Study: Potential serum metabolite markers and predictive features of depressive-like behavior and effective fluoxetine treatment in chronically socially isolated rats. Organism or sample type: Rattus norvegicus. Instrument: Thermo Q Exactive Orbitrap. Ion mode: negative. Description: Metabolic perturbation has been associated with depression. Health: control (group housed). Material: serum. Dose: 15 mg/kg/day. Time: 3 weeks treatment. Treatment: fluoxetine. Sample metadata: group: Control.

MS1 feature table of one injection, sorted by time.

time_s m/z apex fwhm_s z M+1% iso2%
319 377.1452 1.3e4 30 - - -
319 173.0074 1.2e4 23 - - -
319 304.0856 8.1e3 23 - - -
319 361.9805 8.0e3 17 - - -
319 61.9900 8.0e3 17 - - -
323 86.0002 3.1e5 57 - - -
323 93.0101 3.9e4 60 - - -
323 99.9267 3.5e4 96 - - -
323 343.1396 2.6e4 33 - - -
323 146.0470 1.9e4 67 - - -
323 187.8619 1.8e4 30 - - -
323 363.1297 1.8e4 17 - - -
323 124.0164 1.7e4 10 - - -
326 277.0022 5.3e5 23 1 9 3
326 103.0411 3.6e5 34 - - -
326 129.0570 3.4e5 20 - - -
326 456.0718 1.3e5 17 1 18 -
326 197.0462 6.7e4 23 - - -
326 337.0388 6.0e4 23 1 21 -
326 120.9978 3.9e4 20 - - -
326 367.0455 2.4e4 17 - - -
326 164.8370 1.8e4 23 - - -
326 294.0650 1.8e4 13 - - -
326 162.9790 1.8e4 37 - - -
326 182.0229 1.6e4 20 - - -
326 293.1102 1.2e4 13 - - -
329 349.0888 4.3e5 13 1 14 -
329 419.0944 3.2e5 13 1 16 -
329 472.0665 3.0e5 13 1 16 -
329 331.0782 2.1e5 13 1 13 -
329 375.1297 2.1e5 17 1 20 -
329 110.0261 2.0e5 17 - - -
329 111.0214 1.9e5 20 - - -
329 230.1149 1.6e5 13 1 9 -
329 200.0572 1.2e5 13 - - -
329 152.0364 8.9e4 13 - - -
329 521.0715 8.1e4 17 - - -
329 363.1046 7.1e4 17 - - -
329 405.2127 7.0e4 63 - - -
329 140.0365 6.8e4 17 - - -
329 148.0416 6.6e4 20 - - -
329 122.0260 5.9e4 17 - - -
329 404.9665 5.6e4 17 - - -
329 160.8430 5.5e4 23 - - -
329 162.8402 5.5e4 27 - - -
329 523.1082 5.4e4 13 - - -
329 244.0596 5.3e4 13 - - -
329 406.9633 4.7e4 20 - - -
329 311.0499 4.7e4 13 - - -
329 341.0795 3.9e4 17 - - -
329 361.0881 3.3e4 13 - - -
329 390.0973 3.2e4 13 - - -
329 393.1152 3.0e4 13 - - -
329 307.9695 2.6e4 17 - - -
329 124.0416 2.5e4 23 - - -
329 82.0303 2.4e4 27 - - -
329 206.0497 2.4e4 37 - - -
329 123.0101 2.2e4 13 - - -
329 353.0337 2.1e4 20 - - -
329 371.0054 2.0e4 13 - - -
329 649.2830 2.0e4 13 - - -
329 153.0316 2.0e4 40 - - -
329 408.9607 1.7e4 13 - - -
329 282.0076 1.6e4 17 - - -
329 145.0419 1.5e4 20 - - -
329 353.1998 1.4e4 40 - - -
329 297.1529 1.2e4 37 - - -
329 127.0413 1.1e4 53 - - -
329 138.9718 9.4e3 40 - - -
333 484.0666 4.5e5 13 1 23 -
333 135.9722 8.9e4 37 - - -
333 244.0285 8.1e4 17 - - -
333 583.2560 6.5e4 10 - - -
333 475.0664 6.1e4 13 - - -
333 513.1362 5.7e4 13 - - -
333 159.0307 5.7e4 50 - - -
333 89.0337 5.1e4 20 - - -
333 391.0995 2.1e4 13 - - -
333 182.0468 1.8e4 50 - - -
333 165.0202 1.7e4 30 - - -
333 357.0746 1.6e4 13 - - -
333 165.9068 1.1e4 27 - - -
333 140.0113 1.1e4 34 - - -
333 232.9319 1.0e4 27 - - -
336 230.9971 5.0e5 17 1 9 4
336 261.0073 3.0e5 17 1 11 5
336 269.0666 2.1e5 14 1 17 -
336 536.2095 1.5e5 14 - - -
336 96.0100 1.1e5 37 - - -
336 152.9986 5.2e4 10 - - -
336 202.0185 3.9e4 14 - - -
336 79.9572 3.7e4 23 - - -
336 79.9567 3.0e4 24 - - -
336 554.3161 2.2e4 14 - - -
336 758.3542 2.1e4 13 - - -
336 265.0111 2.1e4 13 - - -
336 200.0393 1.9e4 27 - - -
336 138.0573 1.3e4 24 - - -
339 173.0099 3.4e5 17 1 6 -
339 231.0988 2.1e5 17 - - -
339 188.9870 1.6e5 13 - - -
339 533.1442 1.5e5 13 - - -
339 73.0296 1.3e5 80 - - -
339 481.0015 1.2e5 10 - - -
339 158.0468 1.2e5 24 - - -
339 166.0154 4.7e4 24 - - -
339 85.0299 4.1e4 37 - - -
339 181.0339 3.1e4 17 - - -
339 356.0657 3.0e4 13 - - -
339 311.0771 3.0e4 13 - - -
339 106.9820 2.7e4 13 - - -
339 60.0004 2.5e4 14 - - -
339 111.0101 2.5e4 20 - - -
339 187.0982 2.0e4 70 - - -
339 156.0062 1.5e4 60 - - -
339 233.0478 1.1e4 34 - - -
343 232.9764 4.4e5 13 - - -
343 308.1172 3.8e5 23 1 13 -
343 173.0575 3.5e5 17 - - -
343 507.1650 3.4e5 13 1 18 -
343 473.1807 3.4e5 13 1 20 -
343 619.2723 2.4e5 27 1 23 6
343 282.1345 1.9e5 20 1 13 -
343 206.0827 1.5e5 20 - - -
343 236.9714 1.1e5 13 - - -
343 653.2567 9.2e4 13 - - -
343 186.0930 6.8e4 20 - - -
343 364.0166 6.7e4 13 - - -
343 362.1011 6.6e4 17 - - -
343 155.0473 5.2e4 17 - - -
343 144.0829 5.1e4 17 - - -
343 109.0307 4.0e4 13 - - -
343 470.3485 3.7e4 13 - - -
343 432.1507 3.0e4 13 - - -
343 626.2895 2.6e4 20 - - -
343 203.0568 2.2e4 67 - - -
343 175.0620 2.0e4 17 - - -
343 472.0782 1.8e4 33 - - -
346 336.1517 2.6e5 20 - - -
346 389.1202 2.5e5 20 1 19 7
346 502.1566 5.8e4 17 - - -
346 399.1475 3.4e4 17 - - -
346 629.2996 3.0e4 30 - - -
346 291.1583 2.9e4 13 - - -
346 335.1485 1.9e4 13 - - -
346 164.0727 1.6e4 17 - - -
346 406.2163 1.4e4 53 - - -
346 329.9684 1.2e4 76 - - -
350 119.0362 5.3e5 27 - - -
350 129.0570 3.7e5 34 - - -
350 117.0207 3.2e5 80 - - -
350 187.0426 2.5e5 67 1 6 -
350 203.0376 2.0e5 67 - - -
350 805.4165 1.7e5 13 1 38 16
350 71.0139 1.2e5 50 - - -
350 204.0518 9.1e4 17 - - -
350 208.0620 6.3e4 17 - - -
350 186.0463 5.3e4 70 - - -
350 444.3328 4.9e4 13 - - -
350 205.0722 3.8e4 23 - - -
350 231.0320 3.2e4 60 - - -
350 259.9627 2.6e4 110 - - -
350 204.0705 2.6e4 60 - - -
350 160.0625 2.1e4 83 - - -
350 168.0310 1.6e4 13 - - -
353 144.0466 2.9e5 13 - - -
353 188.0361 2.4e5 17 - - -
353 75.0089 1.5e5 70 - - -
353 178.8813 1.0e5 13 - - -
353 137.0368 7.4e4 13 - - -
353 205.0359 4.5e4 30 - - -
353 180.8796 4.2e4 23 - - -
353 219.0321 4.1e4 47 - - -
353 138.0319 3.9e4 13 - - -
353 185.0574 3.3e4 17 - - -
353 181.0185 2.9e4 17 - - -
353 69.0094 2.2e4 90 - - -
353 305.0546 1.9e4 17 - - -
353 175.0170 1.9e4 27 - - -
353 149.0351 1.7e4 67 - - -
353 118.0173 1.7e4 77 - - -
353 252.0907 1.5e4 17 - - -
353 194.9611 1.5e4 33 - - -
353 858.5232 1.5e4 20 - - -
353 367.0515 1.2e4 40 - - -
353 172.0623 1.1e4 27 - - -
353 287.9578 1.0e4 33 - - -
353 191.0107 8.3e3 63 - - -
356 280.0859 4.2e5 13 1 10 -
356 740.2823 2.9e5 13 - - -
356 510.2303 2.1e5 13 1 23 -
356 301.0564 2.0e5 20 1 18 -
356 191.0205 1.2e5 40 - - -
356 280.0784 1.0e5 13 - - -
356 390.1578 8.1e4 20 - - -
356 130.0885 6.4e4 20 - - -
356 146.0293 6.1e4 50 - - -
356 481.1826 5.1e4 13 - - -
356 140.1093 4.8e4 27 - - -
356 454.0446 3.3e4 20 - - -
356 350.1277 3.3e4 20 - - -
356 359.1346 2.9e4 60 - - -
356 456.0414 2.9e4 23 - - -
356 236.0600 2.6e4 27 - - -
356 440.1771 2.5e4 23 - - -
356 173.0939 2.5e4 13 - - -
356 378.1588 2.3e4 17 - - -
356 190.0729 2.3e4 20 - - -
356 294.1556 2.3e4 17 - - -
356 416.1231 2.2e4 27 - - -
356 199.0729 2.1e4 17 - - -
356 412.1825 2.1e4 23 - - -
356 170.1196 1.9e4 23 - - -
356 276.0182 1.7e4 17 - - -
356 505.1494 1.6e4 13 - - -
356 233.1548 1.5e4 50 - - -
356 511.2550 1.5e4 17 - - -
356 160.0447 1.4e4 20 - - -
356 285.0825 1.2e4 36 - - -
356 106.0058 1.2e4 23 - - -
360 248.1504 4.8e5 20 1 12 -
360 246.9918 4.1e5 13 - - -
360 299.1571 3.7e5 30 1 8 -
360 328.1168 3.3e5 20 1 11 28
360 468.1719 2.1e5 20 1 23 -
360 152.1091 1.6e5 20 1 11 -
360 115.0778 1.5e5 20 - - -
360 286.0025 1.4e5 13 - - -
360 592.3046 1.3e5 13 1 18 -
360 398.1667 1.2e5 20 1 18 -
360 71.0139 1.1e5 23 - - -
360 243.9680 9.9e4 76 - - -
360 362.1531 8.1e4 23 - - -
360 607.2694 6.9e4 13 - - -
360 377.1181 6.0e4 23 - - -
360 293.6298 5.4e4 13 - - -
360 360.1278 5.3e4 20 - - -
360 179.1158 5.2e4 30 - - -
360 318.0651 5.2e4 17 - - -
360 594.2043 4.6e4 17 - - -
360 392.0655 4.4e4 23 - - -
360 426.1619 4.3e4 13 - - -
360 194.1193 4.1e4 30 - - -
360 134.0988 4.0e4 16 - - -
360 110.0988 4.0e4 20 - - -
360 254.1643 3.8e4 23 - - -
360 406.1526 3.7e4 27 - - -
360 393.0367 3.7e4 16 - - -
360 136.0416 3.6e4 30 - - -
360 382.1716 3.4e4 20 - - -
360 442.1928 3.3e4 23 - - -
360 472.2032 3.3e4 20 - - -
360 593.2743 3.0e4 13 - - -
360 346.1676 2.5e4 13 - - -
360 764.5237 2.2e4 16 - - -
360 73.0365 2.2e4 20 - - -
360 389.1610 2.2e4 16 - - -
360 230.1400 2.1e4 27 - - -
360 433.0679 2.0e4 27 - - -
360 350.0987 2.0e4 30 - - -
360 298.1537 1.8e4 20 - - -
360 833.5191 1.6e4 47 - - -
360 475.1892 1.5e4 33 - - -
360 165.0313 1.2e4 20 - - -
363 153.0204 1.3e5 13 - - -
363 268.0495 1.1e5 10 - - -
363 642.2616 9.7e4 20 - - -
363 89.0338 8.4e4 16 - - -
363 89.0152 6.0e4 26 - - -
363 234.9723 5.9e4 16 - - -
363 286.6221 4.6e4 13 - - -
363 173.0827 4.5e4 16 - - -
363 221.0671 4.4e4 17 - - -
363 766.5399 3.1e4 20 1 41 -
363 250.0753 2.6e4 16 - - -
363 379.1610 2.4e4 16 - - -
363 89.0411 1.8e4 30 - - -
363 410.1654 1.7e4 27 - - -
363 352.1432 1.2e4 16 - - -
363 161.0272 1.1e4 26 - - -
363 490.1544 1.1e4 17 - - -
363 201.0388 8.4e3 33 - - -
366 157.0264 2.0e5 13 - - -
366 109.0308 9.8e4 17 - - -
366 450.1731 7.8e4 20 - - -
366 247.0027 7.6e4 13 - - -
366 113.0370 6.8e4 16 - - -
366 250.0641 5.7e4 16 - - -
366 738.5086 5.3e4 17 - - -
366 348.1121 3.4e4 16 - - -
366 322.0966 3.3e4 20 - - -
366 740.5228 2.2e4 13 - - -
366 228.9815 2.1e4 20 - - -
366 185.1190 9.2e3 30 - - -
369 379.0128 4.6e5 13 - - -
369 278.0702 1.3e5 13 - - -
369 346.1076 7.0e4 13 - - -
369 395.0805 5.8e4 20 - - -
369 89.0352 4.3e4 20 - - -
369 280.6219 3.4e4 26 2 37 -
369 742.5392 2.0e4 20 - - -
369 160.0262 1.7e4 16 - - -
369 671.4653 1.7e4 30 - - -
369 419.1921 1.2e4 33 - - -
373 313.0928 4.6e5 13 1 13 -
373 279.6141 9.3e4 13 2 25 -
373 807.4323 6.3e4 13 - - -
373 482.1342 5.3e4 13 - - -
373 312.0581 4.0e4 16 - - -
373 297.0546 1.8e4 16 - - -
373 714.5080 1.8e4 16 - - -
373 228.0101 1.7e4 13 - - -
373 108.0229 1.4e4 16 - - -
373 461.1089 1.4e4 20 - - -
376 710.2668 1.7e5 16 1 38 -
376 75.0090 1.5e5 23 - - -
376 89.0468 7.1e4 13 - - -
376 255.9921 5.4e4 23 - - -
376 93.0101 3.8e4 16 - - -
376 411.0026 2.0e4 13 - - -
376 278.6064 2.0e4 16 - - -
376 306.1014 1.6e4 36 - - -
376 168.0159 1.5e4 90 - - -
379 480.1143 4.9e5 10 1 21 -
379 337.0387 4.1e5 13 1 21 -
379 173.9983 2.0e5 17 - - -
379 453.0954 1.5e5 13 - - -
379 349.0020 1.2e5 17 - - -
379 423.0391 1.1e5 13 - - -
379 214.9744 1.1e5 17 - - -
379 428.9588 1.1e5 17 - - -
379 433.1137 8.7e4 13 - - -
379 212.0418 6.8e4 13 - - -
379 455.0921 4.2e4 13 - - -
379 722.1071 3.3e4 13 - - -
383 512.2682 2.6e5 17 1 34 -
383 246.0077 5.1e4 13 - - -
383 289.0387 4.5e4 20 - - -
383 247.0630 3.7e4 26 - - -
383 236.0488 3.1e4 13 - - -
383 805.4163 2.7e4 13 - - -
383 185.0229 2.3e4 30 - - -
383 206.9973 2.1e4 40 - - -
383 151.0508 1.3e4 17 - - -
386 91.0043 5.3e5 63 - - -
386 103.0411 4.6e5 63 - - -
386 89.0222 3.4e5 23 - - -
386 86.0002 3.0e5 63 - - -
386 164.0588 2.1e5 10 - - -
386 218.9972 1.2e5 10 - - -
386 203.0680 8.1e4 20 - - -
386 89.0478 6.0e4 17 - - -
386 373.0345 5.7e4 16 - - -
386 221.9738 5.3e4 13 - - -
386 754.2944 4.8e4 20 - - -
386 345.0393 4.7e4 17 - - -
386 93.0101 4.4e4 20 - - -
386 281.0846 4.4e4 13 - - -
386 173.0575 3.9e4 23 - - -
386 295.0128 3.2e4 23 - - -
386 207.9946 2.6e4 26 - - -
386 380.1746 2.6e4 30 - - -
386 199.8056 1.8e4 23 - - -
386 321.1189 1.7e4 17 - - -
386 118.0241 1.5e4 113 - - -
386 133.9929 1.2e4 40 - - -
386 229.9373 1.1e4 66 - - -
386 189.9975 1.1e4 20 - - -
386 229.9525 1.0e4 16 - - -
389 215.0334 3.3e5 16 1 6 36
389 163.0622 2.9e5 16 - - -
389 328.1169 2.0e5 13 - - -
389 253.0354 1.8e5 16 1 12 -
389 376.6431 1.7e5 13 2 39 -
389 116.9299 1.6e5 20 - - -
389 269.0876 1.4e5 16 - - -
389 251.0773 1.3e5 13 - - -
389 261.0785 1.3e5 16 - - -
389 113.0258 1.2e5 110 1 8 -
389 71.0139 1.2e5 16 - - -
389 222.0810 1.1e5 10 - - -
389 157.0154 1.0e5 20 - - -
389 115.0050 1.0e5 63 - - -
389 447.0932 1.0e5 10 - - -
389 456.2087 1.0e5 13 - - -
389 310.0964 9.2e4 13 - - -
389 247.0828 8.7e4 10 - - -
389 792.5554 8.2e4 13 - - -
389 300.0394 7.3e4 13 - - -
389 263.0228 7.0e4 10 - - -
389 361.1501 6.6e4 13 - - -
389 277.0734 5.8e4 20 - - -
389 160.8979 5.5e4 23 - - -
389 218.0673 5.4e4 20 - - -
389 265.1477 5.2e4 16 - - -
389 160.8430 5.0e4 13 - - -
389 291.1083 4.7e4 16 - - -
389 110.9771 4.7e4 13 - - -
389 790.5394 4.1e4 13 1 38 -
389 336.1122 4.1e4 23 - - -
